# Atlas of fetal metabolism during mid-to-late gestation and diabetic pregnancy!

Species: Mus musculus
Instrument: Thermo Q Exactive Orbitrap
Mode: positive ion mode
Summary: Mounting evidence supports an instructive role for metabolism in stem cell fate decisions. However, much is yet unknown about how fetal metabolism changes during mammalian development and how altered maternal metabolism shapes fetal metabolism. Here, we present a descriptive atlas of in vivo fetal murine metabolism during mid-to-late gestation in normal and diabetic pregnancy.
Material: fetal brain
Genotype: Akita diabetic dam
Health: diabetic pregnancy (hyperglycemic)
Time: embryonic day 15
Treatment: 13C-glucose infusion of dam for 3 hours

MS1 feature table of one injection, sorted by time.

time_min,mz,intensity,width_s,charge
10.77,390.0215,2.6e4,17,-
10.77,407.0415,2.5e4,14,-
10.77,278.0111,2.0e4,31,-
10.77,274.0397,1.9e4,24,-
10.77,104.0814,1.8e4,41,-
10.77,219.0293,1.3e4,17,-
10.77,256.0420,1.1e4,17,-
10.77,609.0919,1.1e4,14,-
10.77,118.0719,9.7e3,57,-
10.77,313.0330,9.5e3,17,-
10.77,371.0497,9.4e3,14,-
10.77,233.9993,8.5e3,14,-
10.77,201.1229,6.2e3,41,-
10.82,212.0112,7.0e4,31,-
10.82,212.1739,5.4e4,21,-
10.82,385.0662,3.6e4,17,-
10.82,286.0523,2.8e4,21,-
10.82,189.1480,1.2e4,174,-
10.82,299.9928,1.1e4,21,-
10.82,243.0256,1.0e4,31,-
10.82,218.1495,1.0e4,17,-
10.82,235.1683,9.0e3,58,-
10.82,252.9711,7.4e3,14,-
10.82,104.0672,5.9e3,34,-
10.82,167.1468,5.6e3,31,-
10.82,93.0653,5.5e3,27,-
10.88,406.1442,5.5e4,17,-
10.88,243.1367,2.0e4,103,-
10.88,344.0121,1.8e4,31,-
10.88,251.0404,7.3e3,55,-
10.94,341.0020,1.3e5,28,1
10.94,362.9838,4.6e4,56,1
10.94,347.0221,2.0e4,28,-
11.00,483.9902,9.9e4,28,1
11.00,258.1093,7.1e4,14,-
11.00,162.1120,4.6e4,14,-
11.00,322.9914,4.2e4,31,1
11.00,103.0868,2.6e4,28,-
11.00,505.9565,2.3e4,31,-
11.00,384.9659,1.6e4,59,-
11.00,522.9859,1.2e4,24,-
11.00,527.0320,1.2e4,14,-
11.00,150.0579,1.1e4,73,-
11.00,134.0808,1.1e4,97,-
11.00,160.1328,9.4e3,107,-
11.00,112.0506,7.5e3,80,-
11.00,151.0862,7.3e3,114,-
11.00,260.0097,7.1e3,83,-
11.00,216.1225,6.5e3,31,-
11.05,306.0920,2.1e5,17,1
11.05,328.0738,1.1e5,17,-
11.05,306.0743,9.9e4,17,-
11.05,298.1863,5.7e4,31,1
11.05,175.1437,5.1e4,24,-
11.05,372.0338,3.4e4,21,-
11.05,344.0477,2.3e4,14,-
11.05,189.0905,2.1e4,21,-
11.05,190.1564,2.0e4,21,-
11.05,330.0718,2.0e4,152,-
11.05,409.1546,1.7e4,14,-
11.05,263.0864,1.6e4,17,-
11.05,546.9848,1.5e4,24,-
11.05,189.1664,1.4e4,17,-
11.05,189.1522,1.3e4,21,-
11.05,332.0525,1.3e4,110,-
11.05,505.9733,1.3e4,32,-
11.05,402.2252,1.3e4,17,-
11.05,340.0618,1.2e4,28,-
11.05,365.9937,9.7e3,24,-
11.05,201.1591,9.0e3,90,-
11.05,440.9608,7.9e3,14,-
11.05,272.0189,6.9e3,25,-
11.05,215.1633,6.4e3,114,-
11.05,187.1072,5.7e3,111,-
11.05,84.0447,5.4e3,31,-
11.11,133.1368,1.5e4,31,-
11.11,328.0568,1.5e4,14,-
11.11,213.1200,1.2e4,14,-
11.11,387.1383,1.1e4,28,-
11.11,177.1481,7.9e3,90,-
11.11,146.1171,6.4e3,45,-
11.11,144.1379,6.1e3,17,-
11.11,156.0976,5.4e3,62,-
11.17,464.0797,1.2e5,21,1
11.17,212.0591,7.1e4,14,-
11.17,344.1836,4.4e4,25,-
11.17,250.0371,4.3e4,65,-
11.17,133.0563,3.6e4,28,-
11.17,163.1073,2.7e4,31,-
11.17,486.0615,2.5e4,14,-
11.17,133.1014,1.9e4,24,-
11.17,116.0378,8.9e3,18,-
11.17,274.1751,8.8e3,73,-
11.17,177.0862,7.1e3,24,-
11.17,202.1067,6.7e3,70,-
11.17,353.2056,6.3e3,39,-
11.17,434.9832,6.1e3,14,-
11.23,112.0870,7.2e4,153,-
11.23,424.1004,6.8e4,17,1
11.23,155.0786,4.2e4,24,-
11.23,446.0824,1.8e4,14,-
11.23,177.0606,1.6e4,18,-
11.23,70.0657,1.3e4,24,-
11.23,195.0586,6.4e3,14,-
11.23,81.0174,5.4e3,66,-
11.29,133.1131,3.1e4,25,-
11.29,205.1542,8.8e3,18,-
11.34,214.6461,2.6e4,14,-
11.34,240.9243,9.2e3,101,-
11.34,286.2003,5.8e3,45,-
11.40,142.9477,8.5e4,97,-
11.40,220.9245,2.6e4,87,-
11.40,133.0811,1.9e4,21,-
11.40,235.1640,1.1e4,25,-
11.40,354.0345,9.8e3,83,-
11.40,291.0676,9.6e3,76,-
11.40,118.0522,8.1e3,86,-
11.40,171.0531,7.7e3,83,-
11.40,242.9063,7.7e3,56,-
11.40,87.0556,5.2e3,49,-
11.46,369.2483,1.7e5,28,1
11.46,100.1123,1.1e5,42,1
11.46,242.9986,1.3e4,76,-
11.46,203.0522,1.3e4,84,-
11.52,358.0285,5.7e4,21,-
11.52,601.0754,1.0e4,14,-
11.52,239.9316,9.2e3,80,-
11.52,262.9061,8.2e3,77,-
11.52,186.9114,7.0e3,63,-
11.52,136.9496,6.9e3,21,-
11.52,288.2522,4.7e3,28,-
11.58,357.2482,1.8e5,31,1
11.58,598.0660,1.2e5,21,1
11.58,212.1744,6.9e4,17,-
11.58,603.0222,3.5e4,21,-
11.58,405.0080,2.3e4,21,-
11.58,499.0782,2.0e4,17,-
11.58,625.0042,1.4e4,14,-
11.58,161.1196,1.3e4,21,-
11.58,422.0342,1.1e4,14,-
11.58,118.1204,7.9e3,94,-
11.58,166.9745,6.8e3,52,-
11.58,581.0395,6.7e3,14,-
11.63,185.1280,2.1e5,14,-
11.63,243.1570,1.0e5,14,-
11.63,212.0104,5.0e4,38,-
11.63,161.1816,3.7e4,14,-
11.63,161.1347,2.3e4,17,-
11.63,277.0939,9.0e3,97,-
11.63,165.0700,8.2e3,83,-
11.63,244.0325,6.9e3,73,-
11.63,190.1311,6.7e3,17,-
11.63,242.1605,5.9e3,14,-
11.69,372.2148,1.0e5,24,1
11.69,523.9961,6.4e4,28,1
11.69,161.1499,4.6e4,17,-
11.69,162.1251,3.2e4,24,-
11.69,144.1015,3.2e4,35,-
11.69,161.1210,3.2e4,17,-
11.69,161.1224,2.7e4,14,-
11.69,563.9751,1.8e4,24,-
11.69,562.9917,1.2e4,24,-
11.69,223.0896,1.1e4,14,-
11.69,281.0862,1.1e4,17,-
11.69,218.1494,1.0e4,21,-
11.69,164.1276,9.6e3,28,-
11.69,104.0823,9.6e3,157,-
11.69,586.9918,8.9e3,21,-
11.69,173.1166,8.3e3,97,-
11.69,174.1596,7.3e3,21,-
11.69,193.0014,6.8e3,90,-
11.69,581.0017,6.7e3,21,-
11.69,139.1114,6.1e3,21,-
11.69,213.1320,6.1e3,42,-
11.69,410.0296,5.8e3,45,-
11.69,306.1802,5.6e3,24,-
11.69,214.1795,5.5e3,42,-
11.69,314.1783,5.3e3,21,-
11.69,100.0395,4.9e3,35,-
11.75,183.1099,6.6e4,24,-
11.75,205.0919,2.8e4,21,-
11.75,188.1388,2.0e4,21,-
11.75,162.9286,1.8e4,70,-
11.75,158.9216,1.3e4,107,-
11.75,545.9783,1.1e4,28,-
11.75,254.1603,1.0e4,35,-
11.75,180.9035,9.7e3,80,-
11.75,116.1070,9.5e3,45,-
11.75,221.0165,8.2e3,76,-
11.75,391.9592,7.2e3,63,-
11.75,187.0960,7.0e3,59,-
11.75,185.9899,6.7e3,77,-
11.75,432.8850,6.6e3,59,-
11.75,585.9573,6.5e3,17,-
11.75,236.1121,5.7e3,21,-
11.80,203.0061,3.1e4,94,-
11.80,161.1354,2.2e4,21,-
11.80,196.1174,2.0e4,48,-
11.80,168.9456,1.9e4,73,-
11.80,201.9723,1.7e4,80,-
11.80,223.9537,1.6e4,73,-
11.80,161.1383,9.4e3,21,-
11.80,212.0328,9.3e3,87,-
11.80,205.1178,8.5e3,38,-
11.80,274.9931,6.6e3,66,-
11.80,142.9383,6.3e3,25,-
11.80,178.9858,6.1e3,76,-
11.80,118.0513,5.9e3,34,-
11.80,354.2835,5.8e3,28,-
11.80,226.1793,5.8e3,59,-
11.80,313.9823,5.2e3,38,-
11.80,205.0037,5.0e3,25,-
11.87,120.9722,2.6e4,70,-
11.87,256.0581,2.0e4,80,-
11.87,207.1333,1.2e4,38,-
11.87,319.1598,1.0e4,28,-
11.87,222.9201,9.7e3,66,-
11.87,118.0732,8.5e3,24,-
11.87,96.9575,7.7e3,76,-
11.87,375.9365,7.6e3,56,-
11.87,396.9146,7.5e3,52,-
11.87,226.9357,7.4e3,49,-
11.87,253.1791,5.4e3,55,-
11.87,280.9829,5.0e3,76,-
11.92,122.0062,2.9e4,83,-
11.92,144.9271,2.5e4,80,-
11.92,203.9552,1.6e4,76,-
11.92,202.9211,1.6e4,70,-
11.92,163.0323,1.6e4,73,-
11.92,275.0901,1.4e4,83,-
11.92,160.1075,1.1e4,64,-
11.92,297.9596,1.0e4,80,-
11.92,219.9825,7.8e3,66,-
11.92,186.1120,7.2e3,87,-
11.92,136.9495,6.6e3,21,-
11.92,136.0754,5.9e3,25,-
11.92,198.0067,5.9e3,24,-
11.98,164.9296,3.8e4,87,-
11.98,217.9494,1.8e4,87,-
11.98,347.1411,1.7e4,31,-
11.98,274.0561,1.3e4,70,-
11.98,405.1981,1.0e4,87,-
11.98,273.9591,7.9e3,55,-
11.98,351.9360,7.2e3,56,-
11.98,184.9196,5.7e3,38,-
12.04,325.1593,7.2e4,28,1
12.04,261.1201,3.7e4,97,-
12.04,203.1499,3.1e4,28,-
12.04,186.9436,2.1e4,66,-
12.04,322.9089,7.7e3,52,-
12.04,346.9806,6.9e3,45,-
12.04,183.9743,6.3e3,49,-
12.04,370.9807,5.5e3,17,-
12.10,128.9533,5.6e4,80,-
12.10,193.0943,5.3e4,66,-
12.10,209.0684,2.8e4,59,-
12.10,202.0680,1.0e4,56,-
12.10,162.9065,9.1e3,28,-
12.10,400.8861,7.5e3,45,-
12.10,290.0334,7.0e3,70,-
12.10,126.0524,4.7e3,21,-
12.10,239.9634,4.6e3,17,-
12.16,250.9934,5.0e3,17,-
12.27,191.0762,2.1e5,17,1
12.27,209.0743,5.6e4,13,-
12.27,84.0808,5.3e4,13,-
12.27,251.1342,5.0e4,20,-
12.27,231.0685,3.2e4,13,-
12.27,267.0706,2.8e4,13,-
12.27,266.0779,2.6e4,13,-
12.27,289.0523,2.5e4,13,-
12.27,267.0582,1.5e4,17,-
12.27,141.0907,1.2e4,114,-
12.27,216.0659,9.0e3,97,-
12.33,147.1299,1.5e5,10,-
12.33,315.1991,1.1e5,13,-
12.33,185.0681,6.9e4,13,-
12.33,315.1866,5.8e4,16,-
12.33,337.1809,5.7e4,13,-
12.33,267.1119,4.0e4,20,-
12.33,210.1080,3.8e4,23,-
12.33,226.0855,3.6e4,20,-
12.33,331.1639,2.7e4,16,-
12.33,212.1176,2.2e4,27,-
12.33,337.1690,2.2e4,13,-
12.33,423.1814,2.1e4,40,-
12.33,413.1629,2.0e4,13,-
12.33,363.0452,2.0e4,43,-
12.33,212.0681,1.8e4,40,-
12.33,212.0746,1.7e4,45,-
12.33,207.0914,1.6e4,43,-
12.33,199.1313,1.3e4,20,-
12.33,392.2860,7.9e3,121,-
12.38,512.1460,5.5e4,33,-
12.38,147.1027,5.5e4,30,-
12.38,260.1708,4.3e4,26,-
12.38,317.2173,3.8e4,23,-
12.38,212.1357,3.6e4,47,-
12.38,340.1883,3.2e4,23,-
12.38,147.1239,2.8e4,26,-
12.38,636.2550,2.2e4,20,-
12.38,74.0236,1.8e4,13,-
12.38,225.0894,1.7e4,36,-
12.38,238.1792,1.3e4,363,-
12.38,253.1466,7.8e3,82,-
12.43,490.1637,1.9e5,30,1
12.43,84.0812,1.2e5,23,-
12.43,129.1020,9.1e4,26,-
12.43,213.0937,8.2e4,56,-
12.43,212.1736,7.1e4,20,-
12.43,385.2430,2.7e4,30,-
12.43,833.2091,2.3e4,26,-
12.43,709.9327,1.9e4,33,-
12.43,112.0757,1.9e4,30,-
12.43,957.3309,1.8e4,13,-
12.43,384.2196,1.0e4,63,-
12.43,274.2729,9.5e3,37,-
12.43,202.1434,9.5e3,27,-
12.49,147.1306,2.4e5,13,1
12.49,148.1095,2.4e5,26,1
12.49,789.2491,2.2e5,16,1
12.49,147.1606,2.2e5,30,1
12.49,191.1021,1.8e5,26,1
12.49,147.1074,1.8e5,23,-
12.49,276.0704,1.5e5,20,-
12.49,194.0442,1.2e5,20,-
12.49,212.0138,1.2e5,30,1
12.49,79.0216,1.1e5,13,-
12.49,212.0859,1.1e5,70,-
12.49,286.0548,8.7e4,20,-
12.49,147.1045,8.5e4,26,-
12.49,212.0550,7.6e4,20,-
12.49,147.1365,7.4e4,30,-
12.49,258.0599,6.9e4,20,-
12.49,687.1086,6.2e4,30,1
12.49,679.2677,6.0e4,16,-
12.49,533.1627,5.5e4,23,-
12.49,811.2238,4.6e4,20,1
12.49,147.1220,4.6e4,26,-
12.49,204.1338,3.0e4,26,-
12.49,380.1900,2.9e4,160,-
12.49,935.3530,2.8e4,13,-
12.49,382.1994,2.8e4,33,-
12.49,80.5181,2.7e4,20,-
12.49,212.0503,2.7e4,30,-
12.49,262.0496,2.5e4,23,-
12.49,212.1109,2.3e4,59,-
12.49,240.0493,2.2e4,16,-
12.49,468.4534,2.0e4,16,-
12.49,176.0335,2.0e4,13,-
12.49,87.0071,1.9e4,13,-
12.49,130.1017,1.6e4,23,-
12.49,128.0704,1.6e4,80,-
12.49,164.0914,1.5e4,76,-
12.49,195.0645,1.5e4,80,-
12.49,84.0789,1.4e4,23,-
12.49,130.1256,1.3e4,20,-
12.49,348.0710,1.3e4,30,-
12.49,111.0066,1.3e4,16,-
12.49,84.0438,1.2e4,13,-
12.49,667.1041,1.2e4,16,-
12.49,166.0492,1.2e4,59,-
12.49,217.0813,9.4e3,125,-
12.54,147.0925,2.2e5,30,1
12.54,256.1646,1.2e5,595,-
12.54,212.0626,1.1e5,26,-
12.54,492.1808,1.0e5,16,1
12.54,212.1768,1.0e5,77,-
12.54,322.0956,8.0e4,16,-
12.54,353.1178,7.9e4,20,-
12.54,986.1943,7.3e4,16,1
12.54,681.0993,6.8e4,20,1
12.54,385.0714,5.2e4,33,1
12.54,73.9024,4.3e4,20,-
12.54,367.1334,4.1e4,23,-
12.54,643.1438,3.0e4,16,-
12.54,216.6311,2.4e4,20,-
12.54,410.1752,2.2e4,16,-
12.54,546.1577,2.1e4,20,-
12.54,876.2106,2.0e4,13,-
12.54,73.3518,1.9e4,13,-
12.54,439.2092,1.7e4,23,-
12.54,827.1968,1.6e4,20,-
12.54,215.1020,1.6e4,33,-
12.54,813.2100,1.6e4,13,-
12.54,710.2184,1.3e4,36,-
12.54,621.1916,1.2e4,56,-
12.54,130.0695,1.1e4,23,-
12.54,421.3204,1.0e4,47,-
12.54,206.1019,9.8e3,118,-
12.54,104.0591,9.5e3,106,-
12.54,242.1570,8.9e3,404,-
12.54,201.1229,8.3e3,71,-
12.59,212.1272,1.3e5,33,-
12.59,254.1692,1.1e5,26,1
12.59,322.0093,5.0e4,20,-
12.59,276.1948,4.9e4,564,-
12.59,229.1538,4.7e4,27,-
12.59,571.1187,4.3e4,23,-
12.59,123.5941,3.7e4,23,-
